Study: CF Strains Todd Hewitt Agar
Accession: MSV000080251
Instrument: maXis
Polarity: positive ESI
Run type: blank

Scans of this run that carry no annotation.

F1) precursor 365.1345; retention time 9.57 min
[(121.030, 539)|(123.117, 486)|(128.080, 327)|(148.041, 460)|(149.095, 513)|(160.084, 451)|(162.057, 601)|(183.188, 999)|(184.163, 469)|(187.026, 460)|(196.860, 583)|(290.233, 300)|(324.326, 416)|(325.321, 442)|(349.315, 521)]

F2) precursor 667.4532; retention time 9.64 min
[(87.044, 891)|(145.085, 696)|(200.117, 470)|(203.129, 999)|(208.129, 461)|(229.138, 330)|(258.164, 362)|(264.176, 411)|(281.184, 294)|(291.230, 330)|(319.209, 344)|(397.217, 475)|(625.556, 325)|(664.446, 289)|(664.913, 357)|(665.410, 592)|(665.422, 547)|(665.952, 289)]

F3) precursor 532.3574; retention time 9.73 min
[(107.967, 174)|(125.086, 189)|(132.105, 218)|(166.091, 200)|(184.882, 177)|(209.152, 168)|(210.113, 224)|(377.209, 171)|(395.131, 186)|(421.238, 189)|(498.980, 186)|(505.462, 177)|(521.362, 203)|(529.318, 232)|(529.408, 293)|(529.471, 180)|(530.408, 447)|(532.358, 999)]

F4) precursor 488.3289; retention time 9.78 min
[(83.086, 173)|(130.163, 161)|(137.130, 215)|(154.082, 190)|(227.185, 218)|(242.844, 190)|(281.184, 161)|(302.290, 196)|(307.113, 183)|(330.945, 270)|(360.328, 170)|(362.255, 170)|(432.287, 170)|(437.253, 222)|(444.340, 180)|(485.367, 357)|(485.393, 202)|(488.332, 999)]

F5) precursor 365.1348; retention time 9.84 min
[(149.022, 749)|(157.001, 999)|(182.157, 535)|(183.177, 446)|(183.204, 856)|(184.169, 410)|(184.885, 660)|(187.971, 820)|(217.147, 803)|(218.085, 624)|(247.210, 820)|(323.170, 767)|(346.313, 820)|(348.240, 856)|(349.324, 589)|(350.309, 606)|(363.172, 856)|(363.199, 981)]

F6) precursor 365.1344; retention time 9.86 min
[(127.108, 999)|(135.076, 683)|(149.126, 670)|(177.105, 736)|(184.171, 736)|(187.146, 539)|(193.093, 762)|(221.105, 855)|(266.933, 631)|(268.292, 697)|(324.325, 500)|(349.315, 710)|(355.762, 394)|(363.157, 460)]

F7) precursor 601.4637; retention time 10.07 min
[(109.102, 82)|(117.092, 74)|(123.040, 77)|(125.099, 86)|(137.131, 94)|(200.956, 82)|(220.996, 76)|(287.113, 82)|(312.285, 76)|(395.241, 87)|(413.254, 87)|(557.500, 90)|(583.422, 79)|(598.403, 89)|(599.420, 100)|(599.513, 91)|(599.896, 173)|(601.465, 999)]

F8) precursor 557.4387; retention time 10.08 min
[(117.092, 74)|(133.083, 98)|(140.989, 109)|(147.056, 97)|(165.168, 81)|(217.106, 80)|(223.099, 77)|(256.116, 85)|(305.135, 71)|(308.255, 76)|(357.147, 76)|(371.168, 77)|(469.189, 77)|(474.431, 80)|(497.973, 74)|(515.320, 126)|(555.390, 81)|(557.436, 999)]

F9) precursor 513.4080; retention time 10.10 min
[(130.159, 105)|(140.996, 131)|(176.067, 196)|(177.105, 121)|(193.085, 139)|(197.150, 117)|(256.166, 169)|(256.261, 153)|(274.274, 139)|(280.229, 133)|(283.259, 214)|(284.274, 119)|(311.294, 131)|(321.282, 174)|(323.288, 107)|(496.407, 113)|(511.347, 123)|(513.411, 999)]

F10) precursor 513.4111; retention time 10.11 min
[(118.083, 66)|(121.103, 72)|(130.093, 80)|(134.024, 77)|(255.152, 79)|(255.238, 71)|(256.266, 173)|(283.264, 72)|(285.982, 68)|(301.804, 88)|(323.098, 79)|(334.096, 80)|(399.811, 69)|(454.434, 75)|(471.108, 69)|(472.182, 80)|(511.734, 68)|(513.410, 999)]

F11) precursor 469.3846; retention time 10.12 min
[(97.104, 85)|(163.112, 92)|(166.083, 116)|(193.185, 86)|(212.241, 106)|(217.115, 113)|(224.940, 118)|(226.179, 86)|(242.278, 88)|(242.953, 83)|(297.036, 85)|(311.769, 116)|(331.167, 88)|(371.163, 111)|(378.310, 116)|(466.522, 111)|(467.205, 90)|(469.381, 999)]

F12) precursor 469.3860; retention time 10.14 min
[(133.062, 72)|(154.089, 58)|(162.907, 80)|(195.116, 65)|(198.965, 153)|(212.239, 62)|(253.115, 65)|(254.246, 70)|(261.167, 66)|(284.143, 55)|(286.305, 61)|(312.082, 61)|(322.096, 64)|(344.127, 70)|(425.324, 55)|(427.257, 62)|(466.545, 75)|(469.387, 999)]

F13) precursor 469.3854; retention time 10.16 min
[(154.076, 79)|(162.182, 71)|(172.117, 131)|(175.984, 67)|(198.973, 88)|(215.180, 68)|(231.085, 76)|(249.271, 80)|(254.250, 190)|(255.251, 76)|(270.239, 116)|(284.811, 116)|(311.102, 68)|(347.176, 72)|(353.348, 91)|(355.091, 85)|(393.421, 83)|(469.385, 999)]

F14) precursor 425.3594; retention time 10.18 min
[(107.967, 91)|(137.094, 111)|(167.992, 104)|(220.266, 128)|(221.241, 87)|(231.121, 117)|(251.120, 113)|(281.148, 93)|(324.333, 93)|(341.249, 110)|(376.221, 98)|(385.173, 102)|(386.165, 79)|(387.212, 96)|(405.492, 91)|(423.190, 93)|(423.378, 81)|(425.361, 999)]

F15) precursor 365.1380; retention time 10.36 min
[(90.981, 436)|(97.107, 999)|(149.134, 595)|(152.118, 670)|(161.015, 468)|(166.166, 553)|(183.129, 584)|(183.181, 468)|(184.172, 595)|(222.224, 531)|(274.120, 691)|(280.236, 638)|(284.306, 563)|(305.159, 330)|(324.326, 425)|(343.895, 489)|(349.284, 383)|(349.322, 584)]

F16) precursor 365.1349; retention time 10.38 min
[(123.080, 415)|(135.104, 599)|(136.963, 392)|(183.186, 407)|(184.172, 338)|(184.893, 461)|(185.169, 384)|(235.070, 377)|(260.320, 184)|(273.261, 330)|(274.136, 300)|(284.293, 999)|(287.120, 492)|(363.233, 284)]

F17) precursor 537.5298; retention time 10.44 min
[(86.097, 113)|(112.061, 94)|(113.127, 100)|(163.081, 94)|(176.064, 100)|(184.889, 110)|(204.051, 91)|(281.291, 137)|(282.275, 999)|(283.278, 303)|(299.304, 134)|(371.168, 159)|(372.168, 102)|(461.290, 94)|(467.239, 97)|(488.317, 88)|(498.268, 105)|(499.267, 94)]

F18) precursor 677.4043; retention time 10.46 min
[(85.065, 170)|(100.087, 228)|(115.087, 211)|(133.082, 347)|(184.898, 205)|(235.170, 260)|(242.284, 205)|(324.329, 170)|(380.257, 248)|(423.277, 182)|(551.333, 228)|(572.359, 266)|(616.599, 179)|(642.319, 176)|(654.401, 188)|(663.471, 196)|(675.448, 592)|(677.408, 999)]

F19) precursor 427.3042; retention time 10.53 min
[(97.101, 126)|(124.895, 113)|(133.979, 119)|(150.029, 121)|(164.153, 121)|(176.068, 138)|(206.899, 117)|(226.952, 109)|(240.164, 176)|(293.131, 113)|(318.134, 119)|(324.321, 132)|(365.211, 132)|(425.208, 132)|(425.318, 111)|(425.359, 492)|(425.403, 128)|(427.300, 999)]

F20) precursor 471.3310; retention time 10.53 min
[(74.092, 155)|(80.949, 85)|(89.063, 105)|(90.058, 103)|(137.129, 112)|(175.038, 105)|(202.052, 93)|(232.894, 99)|(243.087, 155)|(301.197, 85)|(307.196, 89)|(327.082, 128)|(343.151, 95)|(427.278, 99)|(447.327, 87)|(452.015, 93)|(469.389, 128)|(471.329, 999)]

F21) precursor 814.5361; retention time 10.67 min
[(87.043, 759)|(131.034, 275)|(132.101, 310)|(159.136, 237)|(171.101, 251)|(203.129, 299)|(258.169, 376)|(287.187, 251)|(293.222, 327)|(302.198, 244)|(316.206, 230)|(320.208, 237)|(399.808, 268)|(404.760, 261)|(587.550, 334)|(812.053, 512)|(812.570, 230)|(814.540, 999)]

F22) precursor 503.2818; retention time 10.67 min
[(133.088, 171)|(139.072, 165)|(146.938, 177)|(162.803, 186)|(183.065, 189)|(186.073, 168)|(186.910, 165)|(197.075, 186)|(199.132, 171)|(229.074, 168)|(307.097, 168)|(399.240, 177)|(411.289, 168)|(457.274, 171)|(458.261, 180)|(501.422, 218)|(501.457, 180)|(503.279, 999)]

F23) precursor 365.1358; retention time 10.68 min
[(107.074, 493)|(136.074, 305)|(166.155, 333)|(183.179, 999)|(184.898, 305)|(199.963, 250)|(249.124, 250)|(253.077, 270)|(284.334, 236)|(322.317, 423)|(330.159, 243)|(349.320, 326)|(363.161, 208)|(363.203, 326)]

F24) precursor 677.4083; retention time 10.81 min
[(181.966, 148)|(247.206, 148)|(267.115, 145)|(273.183, 148)|(282.317, 182)|(291.207, 145)|(313.200, 201)|(323.957, 161)|(343.162, 145)|(368.343, 161)|(387.240, 182)|(413.097, 193)|(417.022, 172)|(513.103, 180)|(607.387, 267)|(647.396, 164)|(675.432, 283)|(677.413, 999)]

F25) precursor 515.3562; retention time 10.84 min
[(137.056, 112)|(147.003, 140)|(157.078, 142)|(225.102, 121)|(256.265, 193)|(257.268, 114)|(264.920, 121)|(274.277, 123)|(283.267, 152)|(345.138, 112)|(431.264, 112)|(457.330, 152)|(470.296, 129)|(481.489, 114)|(500.371, 119)|(513.406, 180)|(513.513, 186)|(515.350, 999)]

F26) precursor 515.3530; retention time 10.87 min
[(176.065, 221)|(192.933, 120)|(194.998, 152)|(199.131, 140)|(245.154, 113)|(256.265, 134)|(268.999, 163)|(275.269, 136)|(281.104, 124)|(297.979, 131)|(318.203, 113)|(331.141, 129)|(372.171, 117)|(427.284, 138)|(454.403, 115)|(513.337, 147)|(513.431, 251)|(515.356, 999)]

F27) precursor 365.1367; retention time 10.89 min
[(90.977, 493)|(110.082, 308)|(135.002, 383)|(162.053, 404)|(177.071, 198)|(181.856, 185)|(183.185, 999)|(184.166, 308)|(184.890, 650)|(196.114, 465)|(231.082, 506)|(298.038, 431)|(324.333, 301)|(363.233, 506)]

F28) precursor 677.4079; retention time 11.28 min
[(107.965, 121)|(157.103, 151)|(209.121, 149)|(218.136, 146)|(247.195, 139)|(271.022, 132)|(284.854, 167)|(291.224, 144)|(327.232, 135)|(343.224, 135)|(371.214, 123)|(468.199, 165)|(507.010, 132)|(507.359, 142)|(563.397, 128)|(616.314, 144)|(675.433, 125)|(677.409, 999)]

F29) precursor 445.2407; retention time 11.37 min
[(149.022, 117)|(162.194, 104)|(175.029, 125)|(176.065, 111)|(184.884, 141)|(184.984, 108)|(277.116, 121)|(300.145, 137)|(341.188, 244)|(341.217, 106)|(345.185, 129)|(346.875, 115)|(368.445, 102)|(385.340, 102)|(389.241, 111)|(400.232, 135)|(401.247, 135)|(445.239, 999)]

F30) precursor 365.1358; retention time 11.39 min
[(90.976, 823)|(107.082, 724)|(148.893, 593)|(158.967, 977)|(175.039, 692)|(183.185, 944)|(184.888, 834)|(185.176, 724)|(186.184, 736)|(200.858, 801)|(207.055, 680)|(265.988, 593)|(326.340, 724)|(327.160, 736)|(347.161, 560)|(349.321, 999)|(363.172, 615)|(363.314, 571)]

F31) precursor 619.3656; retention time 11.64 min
[(86.097, 230)|(90.975, 191)|(97.062, 221)|(133.083, 227)|(222.120, 185)|(226.946, 211)|(250.123, 165)|(301.224, 165)|(305.018, 185)|(347.187, 169)|(371.252, 178)|(411.253, 191)|(415.100, 165)|(507.360, 230)|(532.337, 175)|(558.017, 178)|(561.036, 237)|(619.368, 999)]

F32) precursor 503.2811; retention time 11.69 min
[(129.070, 117)|(162.990, 110)|(165.160, 123)|(176.067, 108)|(183.062, 115)|(186.974, 106)|(201.137, 106)|(210.055, 111)|(233.017, 100)|(244.129, 98)|(283.142, 106)|(297.067, 119)|(342.256, 119)|(392.326, 115)|(457.278, 348)|(501.301, 110)|(501.347, 131)|(503.282, 999)]

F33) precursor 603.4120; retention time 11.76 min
[(48.026, 162)|(125.134, 167)|(135.003, 269)|(158.964, 306)|(162.055, 290)|(175.096, 151)|(188.108, 183)|(250.989, 155)|(371.160, 160)|(401.012, 158)|(414.293, 153)|(418.906, 174)|(467.201, 190)|(484.451, 188)|(601.425, 153)|(601.476, 394)|(601.524, 304)|(603.413, 999)]

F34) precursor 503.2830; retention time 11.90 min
[(138.911, 117)|(139.072, 108)|(162.051, 132)|(168.070, 130)|(222.948, 108)|(235.046, 138)|(247.201, 110)|(253.878, 140)|(270.976, 114)|(354.227, 110)|(371.061, 125)|(371.161, 108)|(435.179, 117)|(443.324, 147)|(457.284, 244)|(459.296, 149)|(501.354, 132)|(503.283, 999)]

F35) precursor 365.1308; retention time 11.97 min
[(77.000, 784)|(81.016, 809)|(104.977, 594)|(162.046, 746)|(162.991, 607)|(165.890, 999)|(183.187, 734)|(184.170, 885)|(184.888, 645)|(269.816, 683)|(324.310, 607)|(329.945, 455)|(331.717, 619)|(334.242, 582)|(338.372, 557)|(358.663, 480)|(362.915, 632)|(363.191, 873)]

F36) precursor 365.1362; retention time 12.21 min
[(90.979, 999)|(158.973, 482)|(162.048, 562)|(162.996, 827)|(173.039, 413)|(183.184, 574)|(184.186, 471)|(184.891, 368)|(242.220, 597)|(260.824, 655)|(260.846, 321)|(280.190, 321)|(347.180, 551)|(350.150, 425)|(363.188, 321)]

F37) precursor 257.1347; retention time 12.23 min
[(56.999, 93)|(90.977, 87)|(103.060, 137)|(115.055, 94)|(130.068, 113)|(131.052, 103)|(132.991, 99)|(133.053, 165)|(145.050, 91)|(146.057, 178)|(147.071, 375)|(159.071, 84)|(162.056, 98)|(174.054, 89)|(175.062, 999)|(183.086, 94)|(188.072, 634)|(195.099, 96)]

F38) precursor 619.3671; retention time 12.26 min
[(100.041, 113)|(109.100, 134)|(148.981, 134)|(158.960, 138)|(169.027, 145)|(175.956, 171)|(247.098, 118)|(299.123, 122)|(329.231, 134)|(389.316, 118)|(411.095, 134)|(415.010, 108)|(416.944, 125)|(480.303, 111)|(573.355, 189)|(573.530, 185)|(588.229, 141)|(619.363, 999)]

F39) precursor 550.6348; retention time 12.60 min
[(107.964, 67)|(157.083, 76)|(161.016, 58)|(175.047, 73)|(176.072, 65)|(177.070, 75)|(216.927, 59)|(217.041, 79)|(296.331, 97)|(298.344, 83)|(383.198, 71)|(402.284, 59)|(510.284, 64)|(511.443, 61)|(548.218, 64)|(548.347, 66)|(548.993, 58)|(550.633, 999)]

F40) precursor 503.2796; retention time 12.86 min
[(121.068, 132)|(122.070, 129)|(156.953, 172)|(159.964, 125)|(162.047, 129)|(184.886, 145)|(195.068, 152)|(251.031, 140)|(252.877, 172)|(341.193, 127)|(399.274, 207)|(400.241, 143)|(438.173, 140)|(445.263, 140)|(459.277, 136)|(501.339, 185)|(501.357, 230)|(503.280, 999)]

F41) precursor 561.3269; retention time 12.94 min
[(90.975, 131)|(107.969, 125)|(135.003, 265)|(175.028, 125)|(250.136, 127)|(250.167, 171)|(327.370, 166)|(358.153, 150)|(371.240, 150)|(375.197, 131)|(457.275, 127)|(463.246, 143)|(469.326, 131)|(514.374, 125)|(559.384, 999)|(559.432, 187)|(559.514, 164)|(561.323, 764)]

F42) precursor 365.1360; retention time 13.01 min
[(86.099, 434)|(90.975, 679)|(123.866, 270)|(150.143, 491)|(158.967, 410)|(159.966, 385)|(162.048, 999)|(183.181, 385)|(196.980, 508)|(289.153, 246)|(323.187, 385)|(324.321, 475)|(349.304, 295)|(349.341, 401)|(351.175, 401)|(355.398, 295)|(363.179, 262)|(363.326, 229)]

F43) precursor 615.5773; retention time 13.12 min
[(107.962, 140)|(162.046, 158)|(175.955, 136)|(195.073, 145)|(216.927, 127)|(226.951, 211)|(242.842, 149)|(343.219, 122)|(384.030, 160)|(414.871, 125)|(463.264, 154)|(475.986, 122)|(525.326, 136)|(537.267, 122)|(573.358, 191)|(612.376, 147)|(613.348, 160)|(615.577, 999)]

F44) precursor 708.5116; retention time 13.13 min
[(144.082, 118)|(200.951, 128)|(216.920, 186)|(226.953, 159)|(342.215, 112)|(439.203, 119)|(495.263, 449)|(496.274, 234)|(497.271, 122)|(551.325, 999)|(552.339, 339)|(553.334, 135)|(605.357, 112)|(607.388, 730)|(608.399, 606)|(663.456, 739)|(664.451, 236)|(665.455, 121)]

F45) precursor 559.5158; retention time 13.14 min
[(158.865, 104)|(158.965, 123)|(172.963, 112)|(213.126, 110)|(216.919, 168)|(218.916, 106)|(220.175, 126)|(226.955, 172)|(252.963, 99)|(261.106, 101)|(310.310, 101)|(355.159, 108)|(379.238, 99)|(396.076, 113)|(505.359, 177)|(556.575, 112)|(557.437, 289)|(559.517, 999)]
